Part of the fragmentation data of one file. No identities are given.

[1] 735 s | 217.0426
181.066=13
217.043=1000
